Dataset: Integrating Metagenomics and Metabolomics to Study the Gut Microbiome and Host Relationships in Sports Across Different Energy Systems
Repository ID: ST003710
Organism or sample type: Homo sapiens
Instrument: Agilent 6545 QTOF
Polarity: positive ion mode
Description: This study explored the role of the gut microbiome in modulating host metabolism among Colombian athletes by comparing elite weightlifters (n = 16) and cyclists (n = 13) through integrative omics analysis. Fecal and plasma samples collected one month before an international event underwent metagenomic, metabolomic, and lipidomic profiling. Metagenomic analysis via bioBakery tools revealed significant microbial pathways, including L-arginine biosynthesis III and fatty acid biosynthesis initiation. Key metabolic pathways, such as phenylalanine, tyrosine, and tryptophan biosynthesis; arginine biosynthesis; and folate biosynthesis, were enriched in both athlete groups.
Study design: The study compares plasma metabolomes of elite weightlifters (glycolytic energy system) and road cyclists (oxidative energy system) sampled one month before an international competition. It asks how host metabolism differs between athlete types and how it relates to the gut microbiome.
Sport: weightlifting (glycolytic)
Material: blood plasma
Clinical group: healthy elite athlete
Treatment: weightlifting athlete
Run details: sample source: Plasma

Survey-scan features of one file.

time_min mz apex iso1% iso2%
18.22 107.085 1.6e3 - -
18.22 878.481 1.5e3 - -
18.22 299.259 1.3e3 - -
18.24 281.248 4.4e3 27 -
18.24 137.964 2.3e3 - -
18.25 107.049 2.4e3 - -
18.25 101.949 2.4e3 - -
18.25 156.890 2.2e3 - -
18.25 319.195 1.6e3 - -
18.25 200.857 1.5e3 - -
18.25 89.907 1.3e3 - -
18.25 222.112 1.3e3 - -
18.25 542.426 1.2e3 - -
18.25 94.900 1.2e3 - -
18.27 224.128 4.2e3 - -
18.27 575.468 2.6e3 - -
18.27 76.943 2.5e3 - -
18.27 75.936 2.2e3 - -
18.27 184.885 1.6e3 - -
18.27 85.955 1.3e3 - -
18.27 86.993 1.3e3 - -
18.27 68.943 1.3e3 - -
18.29 102.947 3.4e3 - -
18.29 101.940 2.5e3 - -
18.29 416.366 1.6e3 - -
18.29 99.935 1.5e3 - -
18.30 549.919 1.4e3 - -
18.30 100.968 1.3e3 - -
18.32 150.112 1.6e3 - -
18.32 101.961 1.4e3 - -
18.34 102.091 1.7e3 - -
18.34 883.502 1.6e3 - -
18.34 141.113 1.4e3 - -
18.35 549.416 1.9e3 - -
18.35 907.435 1.5e3 63 92
18.35 115.942 1.4e3 - -
18.37 117.935 6.0e3 - -
18.37 98.951 2.5e3 - -
18.37 883.437 1.5e3 - -
18.37 174.008 1.3e3 - -
18.39 813.687 1.3e3 - -
18.40 903.498 1.3e3 - -
18.42 302.019 6.5e3 - -
18.42 114.948 1.9e3 - -
18.42 82.944 1.4e3 - -
18.43 346.009 3.6e3 19 -
18.43 112.100 2.8e3 - -
18.43 157.006 1.5e3 - -
18.43 841.491 1.3e3 - -
18.47 67.935 3.0e3 - -
18.47 83.930 2.3e3 - -
18.48 75.954 1.5e3 - -
18.50 243.006 2.7e3 - -
18.50 86.945 1.4e3 - -
18.52 400.936 1.8e3 - -
18.52 90.903 1.5e3 - -
18.55 217.858 1.3e3 - -
18.58 84.938 2.7e3 - -
18.60 80.993 1.5e3 - -
18.62 72.954 5.3e3 - -
18.63 119.089 1.3e3 - -
18.81 96.961 2.4e3 - -
18.81 101.948 1.6e3 - -
18.83 424.831 2.3e3 - -
18.83 379.784 2.0e3 - -
18.83 81.946 1.9e3 - -
18.83 330.844 1.2e3 - -
18.85 99.924 2.4e3 - -
18.86 74.953 2.6e3 - -
18.86 455.787 1.4e3 - -
18.88 471.795 1.9e3 - -
18.88 409.788 1.6e3 - -
18.91 410.789 1.6e3 - -
18.93 525.714 2.4e3 - -
18.93 99.976 2.2e3 - -
18.93 307.800 1.4e3 - -
18.95 379.834 1.6e3 - -
18.95 440.955 1.3e3 - -
18.95 159.854 1.2e3 - -
18.95 597.643 1.2e3 - -
18.96 451.789 3.9e3 - -
18.96 451.715 1.4e3 - -
18.96 207.876 1.2e3 - -
18.98 128.951 8.7e3 - -
18.98 55.942 1.8e3 - -
19.00 235.870 4.5e3 - -
19.00 100.948 3.7e3 - -
19.00 406.791 2.1e3 - -
19.00 453.825 1.9e3 - -
19.00 262.856 1.6e3 - -
19.00 128.972 1.6e3 - -
19.01 318.792 8.4e3 - -
19.01 115.930 1.4e3 - -
19.03 71.940 7.4e3 - -
19.03 512.821 1.6e3 - -
19.05 217.859 2.7e3 - -
19.05 112.956 2.7e3 - -
19.05 361.794 1.9e3 - -
19.05 363.810 1.7e3 - -
19.05 121.063 1.6e3 - -
